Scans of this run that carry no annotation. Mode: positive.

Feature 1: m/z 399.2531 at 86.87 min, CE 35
M/Z, height
170.867, 0.12
181.012, 0.06
186.799, 0.08
213.088, 0.14
227.137, 0.04
229.077, 0.24
241.160, 0.13
257.142, 0.06
277.277, 0.05
279.129, 0.21
283.012, 0.12
297.146, 0.13
301.062, 0.08
325.286, 0.05
353.325, 0.08
363.401, 0.16
381.285, 1.00
382.171, 0.08

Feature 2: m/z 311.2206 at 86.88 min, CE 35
M/Z, height
247.197, 0.02
250.910, 0.04
253.087, 0.04
256.937, 0.02
275.235, 0.15
293.230, 1.00

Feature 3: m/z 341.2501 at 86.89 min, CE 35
M/Z, height
121.134, 0.03
135.093, 0.04
173.114, 0.04
231.021, 0.02
247.297, 0.06
295.134, 0.02
299.241, 0.03
305.361, 0.04
323.256, 1.00

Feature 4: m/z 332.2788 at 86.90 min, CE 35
M/Z, height
133.100, 0.59
133.937, 0.08
140.866, 0.35
149.179, 0.18
166.954, 0.30
173.121, 0.07
183.216, 0.21
184.955, 0.25
190.165, 0.12
193.060, 0.20
195.048, 0.12
225.007, 0.15
239.263, 0.07
241.993, 1.00
243.241, 0.59
251.128, 0.79
279.291, 0.97
282.928, 0.75
295.774, 0.19
297.240, 0.42
300.991, 0.63
314.166, 0.82
315.243, 0.33

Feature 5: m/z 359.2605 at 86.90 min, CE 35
M/Z, height
247.288, 0.06
251.293, 0.21
265.215, 0.08
310.109, 0.04
341.250, 1.00

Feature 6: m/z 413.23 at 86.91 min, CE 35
M/Z, height
163.836, 0.10
215.063, 0.33
226.952, 0.17
228.102, 0.14
241.185, 0.29
247.199, 0.06
265.184, 0.15
268.210, 0.05
269.248, 0.12
269.860, 0.11
277.183, 0.12
283.041, 0.11
291.188, 0.05
298.326, 0.04
302.332, 0.16
319.278, 0.16
325.309, 0.04
325.941, 0.05
339.006, 0.06
339.792, 0.05
364.115, 0.04
367.406, 0.20
377.307, 0.17
381.347, 0.06
382.401, 0.05
385.368, 0.12
395.143, 1.00
398.743, 0.07

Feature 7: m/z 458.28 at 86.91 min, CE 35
M/Z, height
136.869, 0.16
201.030, 0.11
203.927, 0.09
224.052, 0.12
226.908, 0.10
238.211, 0.11
269.098, 0.14
281.076, 0.23
295.206, 0.13
311.292, 0.18
315.309, 0.15
324.868, 0.11
360.737, 0.11
368.209, 0.36
391.400, 0.35
395.126, 0.41
398.318, 0.10
404.990, 0.25
409.442, 0.45
412.330, 0.36
421.734, 0.31
423.111, 0.67
427.208, 0.34
432.980, 0.20
439.411, 0.61
440.294, 1.00
441.189, 0.61
443.006, 0.17

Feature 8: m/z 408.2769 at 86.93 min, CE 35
M/Z, height
120.922, 0.09
123.082, 0.04
145.158, 0.06
146.865, 0.04
185.057, 0.07
201.139, 0.05
215.228, 0.11
229.114, 0.04
240.193, 0.06
251.217, 0.07
256.092, 0.06
265.196, 0.10
277.154, 0.04
281.263, 0.06
291.994, 0.06
301.367, 0.12
309.371, 0.09
314.806, 0.06
323.260, 0.18
330.760, 0.14
341.403, 0.39
355.143, 0.04
359.170, 0.11
363.086, 0.04
373.382, 0.28
376.956, 0.12
390.152, 0.42
391.038, 1.00

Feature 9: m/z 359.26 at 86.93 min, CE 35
M/Z, height
251.267, 0.28
265.328, 0.13
323.281, 0.04
341.262, 1.00

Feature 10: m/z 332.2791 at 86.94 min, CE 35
M/Z, height
98.905, 0.30
134.860, 0.27
137.939, 0.31
139.032, 0.23
238.985, 1.00
255.085, 0.16
257.041, 0.65
258.155, 0.24
283.181, 0.22
314.380, 0.83
315.144, 0.44

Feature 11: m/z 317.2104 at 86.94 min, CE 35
M/Z, height
149.084, 0.16
161.074, 0.03
162.946, 0.03
175.151, 0.17
189.015, 0.08
229.244, 0.02
243.107, 0.02
253.305, 0.06
271.211, 1.00
299.084, 0.07

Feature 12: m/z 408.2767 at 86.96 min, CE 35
M/Z, height
119.077, 0.09
126.998, 0.07
130.985, 0.16
158.113, 0.03
172.870, 0.06
176.888, 0.17
225.163, 0.09
244.298, 0.03
257.140, 0.04
264.963, 0.31
273.047, 0.14
279.263, 0.08
286.828, 0.11
306.323, 0.10
323.065, 0.24
337.305, 0.09
342.767, 0.10
343.384, 0.12
352.062, 0.20
355.207, 0.60
358.963, 0.37
364.422, 0.23
370.926, 0.03
372.277, 0.05
373.173, 1.00
390.058, 0.77
391.167, 0.56
406.409, 0.10

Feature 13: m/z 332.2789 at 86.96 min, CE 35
M/Z, height
105.109, 0.38
122.974, 0.50
151.931, 0.42
161.184, 0.27
165.059, 0.18
167.108, 0.22
171.022, 0.29
179.101, 0.35
181.222, 0.19
183.120, 0.19
213.264, 0.28
217.273, 0.30
221.174, 0.13
225.216, 0.28
241.271, 0.23
247.250, 1.00
253.263, 0.19
268.898, 0.19
279.299, 0.70
283.246, 0.38
287.315, 0.39
296.227, 0.38
297.282, 0.51
301.299, 0.45
304.180, 0.53
314.011, 0.87
315.199, 0.29
317.269, 0.44

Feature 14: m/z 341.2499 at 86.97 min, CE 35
M/Z, height
249.195, 0.03
271.088, 0.02
301.200, 0.09
307.149, 0.07
325.267, 1.00
325.877, 0.02

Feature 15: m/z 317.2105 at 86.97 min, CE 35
M/Z, height
149.084, 0.14
161.007, 0.05
175.105, 0.23
189.199, 0.04
201.233, 0.03
213.189, 0.02
243.263, 0.03
253.291, 0.10
271.269, 1.00
299.027, 0.03

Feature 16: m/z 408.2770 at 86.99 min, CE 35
M/Z, height
135.061, 0.17
141.049, 0.07
161.182, 0.10
162.943, 0.06
165.187, 0.10
171.134, 0.07
181.219, 0.08
200.857, 0.09
229.245, 0.10
233.112, 0.14
235.181, 0.07
239.289, 0.16
243.135, 0.20
265.268, 0.46
273.324, 0.16
319.142, 0.29
323.281, 0.14
337.315, 0.08
341.380, 0.37
355.374, 0.18
358.950, 0.41
362.231, 0.24
372.892, 0.91
376.745, 0.18
381.704, 0.08
389.479, 0.19
390.412, 1.00
391.231, 0.66

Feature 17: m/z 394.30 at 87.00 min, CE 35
M/Z, height
149.929, 0.05
152.134, 0.04
168.951, 0.13
180.958, 0.09
194.205, 0.10
201.184, 0.03
204.227, 0.03
211.202, 0.04
213.228, 0.16
271.080, 0.10
300.099, 0.17
301.335, 0.08
316.990, 0.03
324.392, 0.06
334.280, 0.11
341.188, 0.41
345.400, 0.42
349.708, 0.03
358.307, 0.15
359.084, 0.05
367.429, 0.21
376.246, 1.00
377.267, 0.15

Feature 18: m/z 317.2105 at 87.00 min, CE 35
M/Z, height
149.072, 0.19
161.093, 0.05
162.910, 0.02
175.136, 0.23
188.970, 0.03
201.024, 0.05
211.192, 0.03
253.289, 0.05
271.266, 1.00
299.115, 0.09

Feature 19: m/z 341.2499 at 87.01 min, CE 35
M/Z, height
151.147, 0.02
174.874, 0.02
202.898, 0.02
210.918, 0.02
214.985, 0.02
228.962, 0.04
247.277, 0.03
279.346, 0.03
283.101, 0.02
289.833, 0.07
294.238, 0.03
301.349, 0.04
325.233, 1.00

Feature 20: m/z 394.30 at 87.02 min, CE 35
M/Z, height
121.071, 0.14
159.189, 0.12
167.097, 0.04
168.878, 0.05
175.171, 0.10
181.107, 0.05
186.132, 0.07
197.227, 0.05
204.161, 0.06
222.277, 0.09
231.953, 0.12
236.892, 0.06
253.135, 0.08
258.955, 0.06
281.181, 0.06
303.810, 0.05
326.953, 0.06
328.108, 0.06
338.343, 0.05
345.064, 0.11
347.968, 0.08
350.130, 0.09
352.269, 0.04
353.385, 0.14
359.065, 0.11
363.153, 0.18
376.324, 1.00
385.302, 0.11

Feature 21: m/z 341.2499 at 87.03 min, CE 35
M/Z, height
122.864, 0.07
137.089, 0.03
146.955, 0.02
249.093, 0.06
253.189, 0.06
283.202, 0.02
299.005, 0.03
301.280, 0.02
310.032, 0.04
325.292, 1.00
326.006, 0.02

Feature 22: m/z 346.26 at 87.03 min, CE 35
M/Z, height
99.973, 0.03
104.964, 0.04
122.997, 0.02
145.127, 0.14
154.903, 0.03
164.948, 0.04
192.982, 0.11
197.122, 0.07
204.971, 0.06
211.173, 0.06
223.001, 0.05
224.091, 0.11
227.132, 0.14
233.083, 0.07
237.241, 0.04
251.072, 0.05
253.064, 0.08
258.004, 0.10
261.264, 0.17
269.186, 0.10
275.122, 0.05
296.963, 0.08
308.015, 0.04
310.300, 0.12
311.146, 0.11
315.206, 0.10
328.309, 1.00
329.168, 0.03

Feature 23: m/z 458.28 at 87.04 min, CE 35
M/Z, height
137.006, 0.11
183.182, 0.07
192.917, 0.03
277.227, 0.10
283.216, 0.07
300.323, 0.06
311.234, 0.12
331.003, 0.03
355.345, 0.07
367.435, 0.05
368.899, 0.06
372.170, 0.08
390.947, 0.04
394.309, 0.09
394.990, 0.07
400.169, 0.08
408.903, 0.05
411.280, 0.06
415.718, 0.10
417.365, 0.05
423.290, 0.33
427.243, 0.22
429.326, 0.10
430.447, 0.07
439.239, 0.48
440.238, 1.00
441.235, 0.35
442.313, 0.08

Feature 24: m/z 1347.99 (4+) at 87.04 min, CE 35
M/Z, height
1813.628, 0.05
1910.923, 0.09
1923.874, 0.04
1925.966, 0.06
1940.568, 0.03
1953.648, 0.08
1960.733, 0.02
1967.805, 0.04
1971.155, 1.00
1974.554, 0.36
1976.045, 0.02
1992.962, 0.05
1994.064, 0.02

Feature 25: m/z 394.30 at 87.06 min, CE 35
M/Z, height
124.909, 0.03
140.928, 0.03
146.965, 0.03
149.025, 0.12
171.181, 0.08
201.022, 0.02
213.111, 0.05
215.241, 0.09
250.994, 0.15
254.214, 0.04
285.183, 0.11
288.917, 0.12
290.250, 0.15
297.042, 0.04
300.043, 0.13
304.124, 0.09
306.259, 0.04
315.267, 0.10
318.156, 0.07
341.099, 0.58
345.299, 0.03
346.380, 0.11
348.869, 0.05
350.347, 0.08
363.791, 0.03
376.239, 1.00
377.176, 0.47
379.813, 0.16

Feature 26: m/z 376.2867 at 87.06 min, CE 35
M/Z, height
137.090, 0.32
140.923, 0.07
176.971, 0.12
186.806, 0.21
190.858, 0.11
203.240, 0.23
225.100, 0.17
256.788, 0.13
267.146, 0.22
277.334, 0.30
301.876, 0.23
308.743, 0.09
311.300, 0.15
327.080, 0.41
331.204, 0.42
335.372, 0.35
340.881, 1.00
352.918, 0.21
359.231, 0.95

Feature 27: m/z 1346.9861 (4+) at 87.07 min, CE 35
M/Z, height
1789.238, 0.08
1831.685, 0.06
1864.944, 0.09
1870.814, 0.14
1882.068, 0.08
1887.605, 0.16
1894.010, 0.14
1899.857, 0.67
1905.197, 0.05
1908.580, 0.13
1910.748, 0.24
1919.139, 0.08
1926.633, 0.34
1929.519, 0.26
1933.882, 1.00
1934.702, 0.24
1953.394, 0.24
1955.033, 0.24
1961.410, 0.08
1962.323, 0.16
1963.476, 0.14
1971.434, 0.15
1972.075, 0.14
1973.429, 0.32
1982.256, 0.12
1985.426, 0.15
1993.333, 0.12
1995.275, 0.06

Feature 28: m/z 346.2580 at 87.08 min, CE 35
M/Z, height
126.940, 0.08
149.118, 0.10
150.952, 0.30
160.887, 0.14
169.069, 0.28
175.138, 0.09
183.034, 0.11
189.211, 0.06
191.208, 0.10
197.025, 0.12
225.285, 0.13
235.201, 0.10
241.139, 0.23
253.152, 0.19
261.265, 0.14
265.206, 0.08
269.208, 0.09
275.256, 0.16
282.990, 0.17
286.071, 0.06
293.151, 0.15
297.064, 0.18
305.042, 0.09
310.089, 0.33
310.876, 0.29
315.305, 0.16
328.161, 1.00
329.056, 0.19

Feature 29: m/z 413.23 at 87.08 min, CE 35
M/Z, height
153.023, 0.05
199.139, 0.10
210.842, 0.09
228.911, 0.14
237.267, 0.04
241.131, 0.12
255.203, 0.15
262.060, 0.08
266.950, 0.04
269.153, 0.06
279.257, 0.04
286.088, 0.05
291.257, 0.12
297.232, 0.06
303.223, 0.07
311.334, 0.07
319.217, 0.09
321.249, 0.07
324.889, 0.33
331.732, 0.07
343.302, 0.06
353.194, 0.07
357.789, 0.05
377.213, 0.11
383.234, 0.05
394.296, 0.06
395.340, 1.00
395.952, 0.07

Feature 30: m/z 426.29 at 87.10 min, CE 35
M/Z, height
121.073, 0.06
123.024, 0.10
130.902, 0.07
158.862, 0.07
163.070, 0.06
171.047, 0.05
186.162, 0.05
189.082, 0.11
256.722, 0.06
258.068, 0.05
259.100, 0.19
284.300, 0.28
289.155, 0.21
321.912, 0.24
326.764, 0.08
341.382, 0.45
360.220, 0.33
366.160, 0.06
367.141, 0.13
382.028, 0.07
385.158, 0.10
390.172, 0.15
391.041, 0.07
403.103, 0.11
406.398, 0.16
408.231, 1.00
409.270, 0.18
412.380, 0.10

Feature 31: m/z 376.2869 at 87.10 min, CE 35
M/Z, height
129.158, 0.03
142.861, 0.07
180.020, 0.03
182.987, 0.07
229.065, 0.05
254.974, 0.05
271.018, 0.08
273.290, 0.03
287.106, 0.18
323.227, 0.09
327.238, 0.07
331.749, 0.03
334.933, 0.03
340.229, 0.03
341.216, 1.00
344.891, 0.03
348.220, 0.12
358.241, 0.57
359.202, 0.56

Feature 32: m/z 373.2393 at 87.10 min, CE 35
M/Z, height
116.950, 0.03
127.080, 0.03
169.146, 0.04
173.038, 0.04
179.136, 0.06
183.166, 0.06
200.084, 0.09
202.045, 0.06
211.142, 0.04
212.838, 0.02
221.781, 0.02
223.134, 0.06
233.151, 0.07
273.107, 0.10
279.148, 0.22
281.282, 0.51
294.919, 0.04
299.228, 0.06
305.152, 0.05
316.104, 0.02
317.025, 0.02
327.037, 0.10
329.338, 0.04
337.342, 0.11
338.218, 0.02
339.084, 0.14
355.240, 1.00
356.258, 0.05

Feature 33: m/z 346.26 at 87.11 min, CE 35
M/Z, height
111.023, 0.06
138.966, 0.08
151.077, 0.09
163.186, 0.08
174.984, 0.06
187.037, 0.06
199.204, 0.06
211.079, 0.12
223.110, 0.10
225.098, 0.06
229.142, 0.07
235.249, 0.05
253.186, 0.17
255.954, 0.05
268.175, 0.07
275.766, 0.08
279.213, 0.61
280.239, 0.06
293.332, 0.16
296.894, 0.17
300.999, 0.07
310.324, 0.26
311.052, 0.09
315.160, 0.10
325.204, 0.11
326.398, 0.08
328.275, 1.00
329.211, 0.32

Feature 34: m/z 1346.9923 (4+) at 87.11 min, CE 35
M/Z, height
1860.751, 0.31
1873.755, 0.10
1885.562, 0.05
1897.398, 0.10
1899.122, 0.05
1909.035, 0.12
1914.944, 0.07
1917.504, 0.03
1924.821, 0.15
1945.968, 0.04
1951.253, 0.21
1953.322, 0.58
1963.109, 0.05
1967.613, 0.08
1968.654, 0.09
1969.948, 0.15
1971.050, 0.08
1976.444, 0.03
1980.976, 0.07
1982.393, 0.04
1983.237, 0.12
1984.470, 0.51
1985.504, 0.06
1987.503, 0.05
1991.322, 1.00
1992.326, 0.06
1997.246, 0.10
1998.947, 0.06

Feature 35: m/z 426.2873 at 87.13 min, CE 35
M/Z, height
127.075, 0.10
133.115, 0.09
199.995, 0.08
244.092, 0.06
247.913, 0.07
266.226, 0.11
281.168, 0.28
284.123, 0.05
292.067, 0.08
309.307, 0.04
311.191, 0.02
326.300, 0.06
332.313, 0.27
333.211, 0.06
334.992, 0.08
339.714, 0.15
364.268, 0.14
367.362, 0.08
370.363, 0.07
378.336, 0.04
379.908, 0.05
384.723, 0.07
386.069, 0.04
391.236, 0.05
394.396, 0.08
402.490, 0.09
407.879, 1.00
409.745, 0.04

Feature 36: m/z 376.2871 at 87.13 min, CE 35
M/Z, height
125.026, 0.05
146.992, 0.11
175.026, 0.03
179.152, 0.05
182.941, 0.03
196.834, 0.03
205.182, 0.02
207.124, 0.09
251.186, 0.05
253.983, 0.03
269.117, 0.03
273.137, 0.03
280.863, 0.04
296.227, 0.09
305.312, 0.08
309.285, 0.04
311.050, 0.06
315.196, 0.04
316.214, 0.10
320.267, 0.03
322.235, 0.04
327.174, 0.31
330.255, 0.13
334.907, 0.13
341.250, 1.00
358.141, 0.43
359.060, 0.55
360.995, 0.03

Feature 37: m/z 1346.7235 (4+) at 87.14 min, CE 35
M/Z, height
1794.136, 0.05
1807.454, 0.04
1866.933, 0.04
1879.081, 0.03
1893.006, 0.02
1895.869, 0.04
1903.775, 0.03
1906.135, 0.04
1909.507, 0.02
1918.167, 0.05
1920.873, 0.06
1933.704, 0.08
1937.531, 0.03
1945.256, 0.05
1948.007, 0.07
1950.307, 0.17
1957.561, 0.13
1965.704, 0.04
1976.301, 0.07
1978.546, 1.00
1982.767, 0.28
1984.120, 0.05
1986.096, 0.09
1990.731, 0.08
1994.041, 0.28
1996.534, 0.03
1998.238, 0.03

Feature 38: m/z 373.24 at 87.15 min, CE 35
M/Z, height
118.977, 0.03
125.113, 0.03
135.067, 0.02
137.074, 0.02
147.093, 0.13
173.048, 0.15
193.071, 0.03
194.124, 0.04
197.071, 0.03
204.998, 0.03
207.241, 0.05
227.213, 0.11
239.097, 0.04
265.298, 0.13
268.106, 0.02
279.280, 0.30
281.187, 0.31
283.193, 0.10
291.752, 0.08
295.274, 0.05
319.064, 0.04
324.199, 0.07
327.041, 0.10
344.956, 0.02
351.110, 0.04
355.172, 1.00
355.885, 0.03
364.095, 0.08

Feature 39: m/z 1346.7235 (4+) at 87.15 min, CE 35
M/Z, height
1849.239, 0.04
1858.116, 0.06
1872.351, 0.11
1909.486, 0.05
1919.787, 0.08
1929.253, 0.48
1937.587, 0.30
1941.395, 0.04
1948.064, 0.03
1962.239, 0.05
1965.026, 0.11
1967.747, 0.59
1969.342, 0.15
1970.841, 0.09
1972.644, 0.03
1976.331, 0.32
1977.154, 0.05
1979.855, 0.03
1980.861, 0.19
1982.923, 0.14
1984.805, 0.13
1987.705, 0.02
1988.802, 1.00
1989.959, 0.05
1991.906, 0.03
1995.531, 0.22
1996.876, 0.05
1998.323, 0.19

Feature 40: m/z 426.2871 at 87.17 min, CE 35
M/Z, height
132.922, 0.03
207.036, 0.03
245.215, 0.15
248.248, 0.03
254.001, 0.04
261.141, 0.03
281.063, 0.09
297.284, 0.09
299.234, 0.03
312.121, 0.13
316.130, 0.06
328.282, 0.08
339.341, 0.33
356.954, 0.07
358.340, 0.08
365.353, 0.09
366.180, 0.04
380.266, 0.03
381.214, 0.16
386.363, 0.03
390.363, 0.04
395.053, 0.04
406.456, 0.05
408.221, 1.00
409.141, 0.11
413.674, 0.02

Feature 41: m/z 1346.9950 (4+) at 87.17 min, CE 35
M/Z, height
1828.957, 0.10
1871.724, 0.07
1886.499, 0.05
1904.280, 0.09
1922.787, 0.41
1925.866, 0.22
1930.632, 0.22
1941.825, 0.07
1942.923, 0.12
1944.258, 0.27
1947.864, 0.09
1954.464, 0.08
1960.352, 0.12
1961.870, 0.09
1964.919, 0.13
1970.991, 0.44
1973.947, 0.18
1980.865, 0.10
1983.904, 0.05
1986.059, 0.16
1988.348, 0.09
1989.164, 0.29
1991.450, 1.00
1992.157, 0.09
1993.938, 0.09
1994.965, 0.04
1998.065, 0.14
1999.218, 0.05

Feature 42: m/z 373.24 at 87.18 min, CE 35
M/Z, height
132.093, 0.03
146.907, 0.03
197.050, 0.04
211.000, 0.07
227.247, 0.07
239.277, 0.02
243.136, 0.03
251.192, 0.03
255.147, 0.02
262.914, 0.03
265.099, 0.04
273.185, 0.03
279.302, 0.20
281.273, 0.23
283.120, 0.20
326.175, 0.02
327.044, 0.06
329.355, 0.03
331.983, 0.02
337.123, 0.07
337.886, 0.05
339.232, 0.04
355.254, 1.00
356.329, 0.06

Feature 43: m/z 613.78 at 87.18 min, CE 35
M/Z, height
241.200, 1.00
308.837, 0.11
471.374, 0.16
595.535, 0.21
596.580, 0.08

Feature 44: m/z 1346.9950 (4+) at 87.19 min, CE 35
M/Z, height
1781.168, 0.08
1812.568, 0.05
1821.288, 0.08
1838.453, 0.19
1843.730, 0.12
1853.759, 0.42
1889.666, 0.05
1898.516, 0.05
1905.916, 0.74
1907.936, 0.09
1916.583, 0.06
1919.122, 0.05
1923.285, 0.06
1929.066, 0.06
1937.337, 0.05
1959.446, 0.12
1960.211, 0.31
1961.121, 0.06
1962.398, 0.29
1967.005, 0.07
1973.831, 0.07
1974.566, 0.21
1984.733, 0.13
1986.554, 0.14
1988.444, 1.00
1990.278, 0.05
1996.925, 0.13
1999.674, 0.72

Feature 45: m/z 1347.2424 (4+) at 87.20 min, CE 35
M/Z, height
1782.109, 0.09
1871.354, 0.17
1885.326, 0.06
1891.436, 0.06
1902.613, 0.06
1904.454, 0.17
1908.075, 0.10
1909.318, 0.06
1916.193, 0.07
1918.298, 0.37
1922.486, 0.27
1926.223, 0.05
1939.366, 0.10
1946.919, 0.40
1950.035, 0.06
1951.005, 0.18
1958.065, 0.39
1958.759, 0.05
1961.922, 0.06
1965.684, 0.07
1967.116, 0.19
1982.174, 0.06
1986.143, 0.84
1987.629, 0.20
1990.141, 1.00
1991.185, 0.08
1993.733, 0.36
1997.374, 0.91

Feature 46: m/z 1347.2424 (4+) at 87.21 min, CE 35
M/Z, height
1802.401, 0.04
1808.125, 0.08
1837.016, 0.03
1871.000, 0.09
1873.828, 0.37
1880.193, 0.08
1886.177, 0.04
1887.384, 0.11
1904.304, 0.05
1913.591, 0.07
1925.129, 0.04
1929.616, 0.59
1934.739, 0.20
1938.256, 0.07
1939.991, 0.60
1946.088, 0.03
1954.532, 0.51
1958.325, 0.19
1961.401, 0.17
1966.024, 1.00
1969.597, 0.24
1974.368, 0.04
1979.216, 0.03
1983.135, 0.03
1985.698, 0.08
1991.140, 0.07
1995.075, 0.20
1996.798, 0.13

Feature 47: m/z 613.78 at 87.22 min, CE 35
M/Z, height
191.247, 0.13
229.008, 0.07
326.999, 0.13
357.281, 0.11
365.101, 0.21
375.364, 0.28
425.095, 0.15
427.249, 0.15
456.753, 0.41
485.299, 0.16
486.056, 0.18
521.751, 0.09
523.918, 0.10
524.750, 0.16
542.139, 0.11
551.485, 0.20
559.258, 0.32
569.808, 0.09
571.141, 0.25
572.942, 0.09
595.067, 0.12
596.436, 1.00

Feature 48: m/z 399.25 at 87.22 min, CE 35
M/Z, height
125.065, 0.08
183.025, 0.04
199.036, 0.05
213.007, 0.07
215.050, 0.04
239.216, 0.04
241.154, 0.12
243.160, 0.07
253.158, 0.34
254.858, 0.06
257.148, 0.13
265.328, 0.05
269.252, 0.12
270.118, 0.08
270.950, 0.04
277.278, 0.06
279.098, 0.97
289.255, 0.05
297.256, 0.08
298.264, 0.04
311.251, 0.06
325.342, 0.09
332.977, 0.06
339.043, 0.05
356.957, 0.05
363.304, 0.07
381.252, 1.00
382.196, 0.08

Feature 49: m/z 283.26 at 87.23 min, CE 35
M/Z, height
95.075, 0.08
101.028, 0.03
108.991, 0.02
115.020, 0.06
123.000, 0.02
133.085, 0.03
135.158, 0.07
149.108, 0.10
155.157, 0.03
181.038, 0.04
181.945, 0.04
183.049, 0.03
184.231, 0.02
191.059, 0.06
224.103, 0.03
225.165, 0.16
229.007, 0.07
238.253, 0.06
241.159, 0.07
265.115, 1.00
265.723, 0.03
274.122, 0.13

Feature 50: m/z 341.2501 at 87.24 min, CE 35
M/Z, height
135.064, 0.03
149.150, 0.03
156.976, 0.03
183.142, 0.02
186.991, 0.04
205.016, 0.03
227.161, 0.03
247.192, 0.03
257.118, 0.04
299.237, 0.02
305.086, 0.05
313.151, 0.03
323.294, 1.00

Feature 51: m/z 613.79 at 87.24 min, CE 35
M/Z, height
289.155, 0.06
357.210, 0.11
359.038, 0.11
402.831, 0.06
494.418, 0.11
515.941, 0.24
531.518, 0.33
553.386, 0.24
572.234, 0.10
577.569, 0.54
596.224, 1.00

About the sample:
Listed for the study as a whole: food metagenome, blank sample
Instrument: LTQ-FT (Thermo Fisher Scientific)
Sample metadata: food: Honey; organism: food metagenome
Data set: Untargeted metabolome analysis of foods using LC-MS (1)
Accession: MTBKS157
